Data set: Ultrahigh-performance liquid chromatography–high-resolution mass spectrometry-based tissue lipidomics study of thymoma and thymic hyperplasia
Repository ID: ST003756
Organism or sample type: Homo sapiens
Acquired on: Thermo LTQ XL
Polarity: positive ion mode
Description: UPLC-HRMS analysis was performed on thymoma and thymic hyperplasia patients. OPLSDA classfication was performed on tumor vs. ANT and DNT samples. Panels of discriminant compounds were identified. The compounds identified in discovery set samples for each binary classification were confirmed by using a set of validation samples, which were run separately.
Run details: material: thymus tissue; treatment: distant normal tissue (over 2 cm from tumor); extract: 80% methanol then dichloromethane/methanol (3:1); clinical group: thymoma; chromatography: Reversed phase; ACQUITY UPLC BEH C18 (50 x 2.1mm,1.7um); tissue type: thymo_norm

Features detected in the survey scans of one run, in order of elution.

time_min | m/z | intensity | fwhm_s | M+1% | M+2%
16.43 | 1068.344 | 3.6e4 | 7 | 84 | 81
16.43 | 871.790 | 2.1e4 | 6 | - | -
16.43 | 102.980 | 1.7e4 | 6 | - | -
16.43 | 953.831 | 1.6e4 | 7 | 30 | -
16.43 | 224.195 | 1.4e4 | 7 | 35 | -
16.43 | 938.796 | 1.1e4 | 7 | - | -
16.43 | 937.791 | 1.0e4 | 7 | - | -
16.43 | 429.269 | 8.8e3 | 8 | - | -
16.43 | 794.826 | 8.0e3 | 16 | - | -
16.43 | 224.446 | 7.6e3 | 7 | - | -
16.43 | 980.861 | 6.6e3 | 10 | 80 | -
16.43 | 1096.377 | 6.1e3 | 7 | 109 | 76
16.43 | 198.715 | 6.1e3 | 8 | - | -
16.43 | 132.065 | 5.2e3 | 35 | - | -
16.43 | 748.716 | 4.9e3 | 20 | - | -
16.43 | 632.632 | 4.5e3 | 41 | - | -
16.43 | 231.203 | 4.0e3 | 5 | - | -
16.43 | 909.771 | 3.9e3 | 13 | - | -
16.43 | 280.263 | 3.7e3 | 39 | - | -
16.45 | 198.708 | 8.6e3 | 13 | - | -
16.45 | 217.691 | 7.2e3 | 9 | - | -
16.45 | 618.145 | 6.4e3 | 8 | - | -
16.45 | 912.780 | 6.3e3 | 7 | - | -
16.45 | 928.830 | 6.2e3 | 10 | - | -
16.45 | 965.849 | 5.8e3 | 8 | - | -
16.45 | 241.465 | 4.9e3 | 8 | - | -
16.45 | 880.739 | 4.5e3 | 10 | - | -
16.45 | 217.942 | 4.1e3 | 7 | - | -
16.45 | 1142.262 | 3.7e3 | 14 | - | -
16.47 | 875.708 | 6.9e4 | 9 | 58 | 20
16.47 | 974.814 | 3.5e4 | 8 | 63 | -
16.47 | 891.681 | 2.5e4 | 10 | 50 | -
16.47 | 896.700 | 1.3e4 | 9 | - | -
16.47 | 896.870 | 1.2e4 | 7 | 58 | 59
16.47 | 897.685 | 1.1e4 | 6 | - | -
16.47 | 940.791 | 9.1e3 | 11 | 54 | -
16.47 | 897.854 | 8.7e3 | 9 | 84 | -
16.47 | 925.727 | 8.5e3 | 6 | - | -
16.47 | 896.611 | 7.5e3 | 6 | 86 | -
16.47 | 938.812 | 7.0e3 | 8 | - | -
16.47 | 874.757 | 7.0e3 | 6 | - | -
16.47 | 941.698 | 5.4e3 | 4 | - | -
16.47 | 706.705 | 5.3e3 | 14 | - | -
16.47 | 244.190 | 4.9e3 | 100 | - | -
16.47 | 934.783 | 4.7e3 | 8 | - | -
16.47 | 642.601 | 4.5e3 | 10 | - | -
16.47 | 902.793 | 4.2e3 | 9 | - | -
16.47 | 906.256 | 3.5e3 | 10 | - | -
16.48 | 896.721 | 3.4e4 | 7 | - | -
16.48 | 102.309 | 1.7e4 | 5 | - | -
16.48 | 871.711 | 1.4e4 | 7 | - | -
16.48 | 870.810 | 1.3e4 | 3 | - | -
16.48 | 914.775 | 1.0e4 | 8 | 63 | -
16.48 | 898.843 | 8.0e3 | 7 | - | -
16.48 | 898.714 | 6.5e3 | 7 | - | -
16.48 | 924.862 | 6.0e3 | 7 | - | -
16.48 | 908.766 | 5.8e3 | 12 | - | -
16.48 | 180.101 | 4.4e3 | 13 | - | -
16.48 | 738.732 | 3.7e3 | 6 | - | -
16.50 | 972.797 | 1.1e4 | 7 | 96 | -
16.50 | 171.185 | 6.8e3 | 16 | - | -
16.50 | 700.624 | 4.4e3 | 13 | - | -
16.50 | 550.625 | 4.4e3 | 12 | - | -
16.50 | 275.117 | 3.7e3 | 10 | - | -
16.51 | 754.690 | 6.3e4 | 12 | 39 | 11
16.51 | 804.777 | 1.9e4 | 6 | 53 | -
16.51 | 849.835 | 7.6e3 | 6 | 35 | -
16.51 | 275.277 | 5.2e3 | 10 | - | -
16.51 | 464.371 | 4.6e3 | 87 | - | -
16.51 | 827.653 | 4.5e3 | 6 | - | -
16.51 | 228.195 | 4.4e3 | 48 | - | -
16.51 | 951.739 | 4.2e3 | 8 | 68 | -
16.51 | 787.666 | 3.6e3 | 11 | - | -
16.53 | 778.762 | 7.7e3 | 7 | 62 | -
16.53 | 250.971 | 5.2e3 | 7 | - | -
16.53 | 852.798 | 4.9e3 | 12 | - | -
16.53 | 1000.830 | 4.9e3 | 12 | - | -
16.53 | 150.112 | 4.7e3 | 9 | - | -
16.53 | 301.140 | 4.7e3 | 7 | - | -
16.53 | 944.823 | 4.5e3 | 7 | - | -
16.54 | 896.729 | 9.8e3 | 7 | - | -
16.54 | 863.707 | 9.3e3 | 7 | - | -
16.54 | 151.061 | 8.3e3 | 10 | - | -
16.54 | 837.693 | 7.9e3 | 6 | 44 | -
16.54 | 954.754 | 5.8e3 | 6 | - | -
16.54 | 738.694 | 5.5e3 | 13 | - | -
16.54 | 203.052 | 5.1e3 | 11 | - | -
16.54 | 130.049 | 4.3e3 | 7 | - | -
16.54 | 813.682 | 3.6e3 | 8 | - | -
16.56 | 912.799 | 3.8e4 | 7 | 73 | -
16.56 | 811.675 | 9.6e3 | 9 | - | -
16.56 | 785.661 | 8.0e3 | 11 | 52 | -
16.56 | 889.724 | 5.9e3 | 5 | - | -
16.58 | 105.424 | 2.5e4 | 6 | 33 | -
16.58 | 105.535 | 1.2e4 | 4 | - | -
16.58 | 824.769 | 5.9e3 | 14 | - | -
16.58 | 331.339 | 3.8e3 | 11 | - | -
16.59 | 102.645 | 5.9e4 | 6 | - | -
16.59 | 105.648 | 2.9e4 | 4 | - | -
16.59 | 927.738 | 2.7e4 | 7 | 76 | 20
